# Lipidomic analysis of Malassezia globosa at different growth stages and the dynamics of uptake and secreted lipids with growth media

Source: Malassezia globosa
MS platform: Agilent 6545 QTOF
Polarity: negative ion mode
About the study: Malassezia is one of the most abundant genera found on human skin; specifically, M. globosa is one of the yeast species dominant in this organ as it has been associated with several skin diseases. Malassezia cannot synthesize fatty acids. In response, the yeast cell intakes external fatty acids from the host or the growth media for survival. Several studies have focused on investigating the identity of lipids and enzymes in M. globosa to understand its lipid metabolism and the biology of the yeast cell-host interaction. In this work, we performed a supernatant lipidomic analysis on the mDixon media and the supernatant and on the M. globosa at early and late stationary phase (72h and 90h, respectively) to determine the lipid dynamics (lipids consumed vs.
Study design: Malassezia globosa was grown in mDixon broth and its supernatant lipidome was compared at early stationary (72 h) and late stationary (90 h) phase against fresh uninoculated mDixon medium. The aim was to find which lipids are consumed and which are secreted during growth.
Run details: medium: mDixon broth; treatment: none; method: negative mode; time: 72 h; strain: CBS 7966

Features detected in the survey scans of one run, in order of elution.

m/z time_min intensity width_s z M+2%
558.318 23.38 1.0e3 10 - -
178.998 23.38 9.9e2 5 - -
757.625 23.38 9.6e2 4 - -
461.330 23.38 1.9e3 11 - -
234.027 23.38 8.9e2 4 - -
415.308 23.39 1.8e3 6 - -
559.314 23.39 9.2e2 8 - -
207.010 23.39 9.4e2 5 - -
166.041 23.41 1.0e3 7 - -
572.311 23.42 1.1e3 6 - -
1863.408 23.43 1.5e3 5 1 -
414.328 23.43 1.0e3 12 - -
1869.405 23.44 9.8e2 6 - -
149.009 23.44 1.0e3 7 - -
275.056 23.46 1.3e3 2 - -
415.313 23.46 1.6e3 2 - -
230.013 23.47 9.8e2 3 - -
513.328 23.47 1.1e3 3 - -
593.131 23.47 9.0e2 30 - -
490.321 23.48 1.0e3 9 - -
146.012 23.48 1.3e3 3 - -
206.014 23.48 1.0e3 8 - -
116.928 23.49 1.4e3 4 - -
461.329 23.49 1.1e3 4 - -
500.310 23.49 1.1e3 4 - -
982.990 23.51 1.3e3 9 - -
248.960 23.51 1.0e3 10 - -
339.328 23.52 1.1e3 5 - -
428.305 23.52 1.2e3 6 - -
558.323 23.54 9.6e2 5 - -
326.189 23.54 1.3e3 4 - -
403.308 23.54 9.0e2 4 - -
157.015 23.55 1.1e3 5 - -
162.007 23.56 9.4e2 7 - -
177.000 23.57 1.3e3 2 - -
461.332 23.58 1.0e3 3 - -
517.321 23.58 1.5e3 15 - -
559.324 23.58 9.1e2 7 - -
1966.475 23.59 1.1e3 3 - -
518.320 23.59 8.9e2 3 - -
1854.472 23.60 9.1e2 3 1 -
102.005 23.61 1.2e3 20 - -
491.321 23.61 9.1e2 6 - -
157.011 23.61 1.3e3 2 - -
170.833 23.62 9.4e2 24 - -
186.956 23.64 1.0e3 3 - -
309.175 23.64 1.1e3 3 - -
175.874 23.64 9.7e2 3 - -
161.004 23.64 8.9e2 3 - -
573.310 23.65 1.3e3 10 - -
530.321 23.65 1.9e3 8 - -
428.308 23.66 1.0e3 11 - -
218.928 23.67 1.5e3 5 - -
335.013 23.67 1.1e3 17 - -
542.320 23.67 1.0e3 9 - -
475.312 23.68 9.5e2 11 - -
174.007 23.69 1.3e3 2 - -
559.314 23.69 1.0e3 17 - -
532.320 23.69 1.2e3 3 - -
558.316 23.70 9.5e2 6 - -
163.003 23.70 8.9e2 6 - -
219.029 23.71 9.0e2 9 - -
825.629 23.73 9.6e2 5 - -
531.318 23.73 2.0e3 20 - -
543.318 23.73 1.4e3 24 - -
559.329 23.73 9.6e2 4 - -
471.332 23.75 1.0e3 3 - -
104.001 23.75 1.3e3 17 - -
443.321 23.75 1.1e3 3 - -
118.996 23.76 9.0e2 15 - -
340.205 23.77 1.3e3 3 - -
231.014 23.77 8.8e2 7 - -
1754.409 23.78 1.3e3 7 - -
264.056 23.79 1.6e3 6 - -
529.321 23.79 9.8e2 10 - -
144.052 23.79 1.9e3 5 - -
1176.783 23.79 1.9e3 7 1 -
204.018 23.79 1.7e3 5 - -
764.603 23.79 1.6e3 8 - -
713.622 23.79 1.4e3 7 - -
173.061 23.79 1.3e3 6 - -
191.015 23.79 1.2e3 4 - -
1749.409 23.79 1.1e3 7 1 -
1678.393 23.79 1.0e3 7 1 58
1214.285 23.79 9.7e2 2 - -
160.009 23.79 9.0e2 10 - -
132.013 23.80 2.0e3 2 - -
205.014 23.80 1.8e3 13 - -
305.104 23.80 1.6e3 1 - -
318.104 23.80 1.4e3 4 - -
607.462 23.80 1.4e3 6 - -
303.054 23.80 1.0e3 3 - -
276.058 23.80 1.0e3 6 - -
1211.297 23.80 9.5e2 3 2 -
117.000 23.80 9.3e2 6 - -
444.352 23.80 9.1e2 7 - -
543.444 23.80 8.8e2 5 - -
261.004 23.80 1.7e3 9 - -
104.021 23.80 1.6e3 3 - -
274.060 23.80 1.5e3 4 - -
225.026 23.80 1.4e3 7 - -
201.056 23.80 1.3e3 8 - -
454.293 23.80 1.2e3 8 - -
129.002 23.80 1.1e3 3 - -
260.008 23.80 1.1e3 11 - -
146.012 23.80 1.1e3 7 - -
289.109 23.80 9.0e2 3 - -
224.029 23.81 1.9e3 7 - -
289.058 23.81 1.7e3 6 - -
304.051 23.81 1.6e3 5 - -
317.107 23.81 1.2e3 4 - -
202.002 23.81 1.2e3 5 - -
272.984 23.81 1.0e3 7 - -
172.064 23.81 1.0e3 5 - -
685.544 23.81 1.0e3 10 - -
217.054 23.82 1.6e3 6 - -
114.005 23.82 1.5e3 4 - -
1753.410 23.82 1.4e3 8 - -
247.061 23.82 1.0e3 15 - -
297.245 23.82 1.0e3 6 - -
473.336 23.82 8.8e2 4 - -
265.052 23.82 1.9e3 6 - -
313.218 23.82 1.7e3 5 - -
203.000 23.82 1.3e3 7 - -
203.016 23.82 1.3e3 9 - -
567.382 23.82 1.3e3 7 - -
1603.371 23.82 1.2e3 8 1 -
200.059 23.82 1.1e3 5 - -
157.016 23.82 1.1e3 3 - -
510.320 23.82 1.1e3 10 - -
316.077 23.82 9.5e2 4 - -
1529.353 23.82 9.1e2 10 - -
1036.995 23.82 8.9e2 4 - -
165.001 23.83 2.0e3 5 - -
431.301 23.83 1.7e3 6 - -
1677.392 23.83 1.3e3 7 - -
277.055 23.83 1.2e3 6 - -
587.362 23.83 8.9e2 5 - -
204.056 23.83 8.9e2 11 - -
190.003 23.83 1.2e3 5 - -
216.054 23.83 9.5e2 5 - -
500.365 23.84 1.8e3 11 - -
186.007 23.84 1.9e3 13 - -
294.182 23.84 1.2e3 6 - -
1602.373 23.84 9.9e2 8 - -
559.314 23.85 1.2e3 5 - -
399.294 23.85 1.1e3 9 - -
242.177 23.85 1.1e3 7 - -
1604.374 23.85 1.0e3 5 - -
299.044 23.87 1.1e3 6 - -
457.322 23.87 1.6e3 3 - -
1832.421 23.87 1.1e3 5 1 -
1936.424 23.88 9.4e2 6 - -
503.321 23.88 8.7e2 11 - -
1954.474 23.88 1.4e3 4 1 -
1914.426 23.88 1.2e3 5 1 51
161.005 23.88 9.3e2 14 - -
298.048 23.89 1.2e3 10 - -
573.309 23.89 9.8e2 4 - -
504.302 23.90 8.7e2 4 - -
462.332 23.90 9.9e2 10 - -
339.328 23.91 9.0e2 6 - -
415.323 23.92 1.7e3 3 - -
428.306 23.92 1.4e3 2 - -
157.014 23.92 1.3e3 12 - -
557.369 23.92 1.1e3 23 - -
1913.442 23.92 9.1e2 3 - -
460.334 23.93 1.6e3 2 - -
471.333 23.93 1.0e3 14 - -
248.961 23.93 1.0e3 21 - -
186.956 23.93 9.7e2 17 - -
255.234 23.95 1.1e3 32 - -
457.320 23.95 1.4e3 7 - -
502.316 23.97 9.7e2 7 - -
501.307 23.97 9.0e2 11 - -
284.269 23.97 1.6e3 4 - -
414.328 23.97 1.1e3 3 - -
503.305 23.97 1.0e3 2 - -
544.322 23.97 9.1e2 5 - -
157.011 23.99 1.0e3 5 - -
163.004 23.99 1.0e3 14 - -
500.311 24.02 9.5e2 16 - -
160.009 24.02 8.9e2 9 - -
559.317 24.02 1.2e3 10 - -
340.205 24.03 1.0e3 18 - -
559.310 24.03 9.1e2 5 - -
542.320 24.03 8.9e2 18 - -
504.300 24.04 9.7e2 10 - -
265.148 24.05 1.7e3 2 - -
139.007 24.05 1.6e3 10 - -
572.312 24.05 1.2e3 11 - -
309.174 24.07 1.1e3 22 - -
240.061 24.08 1.6e3 4 - -
416.321 24.08 1.3e3 3 - -
532.318 24.08 1.2e3 15 - -
118.996 24.08 1.0e3 4 - -
768.623 24.09 9.4e2 16 - -
488.365 24.09 9.2e2 31 - -
530.321 24.09 1.4e3 10 - -
501.314 24.10 1.0e3 4 - -
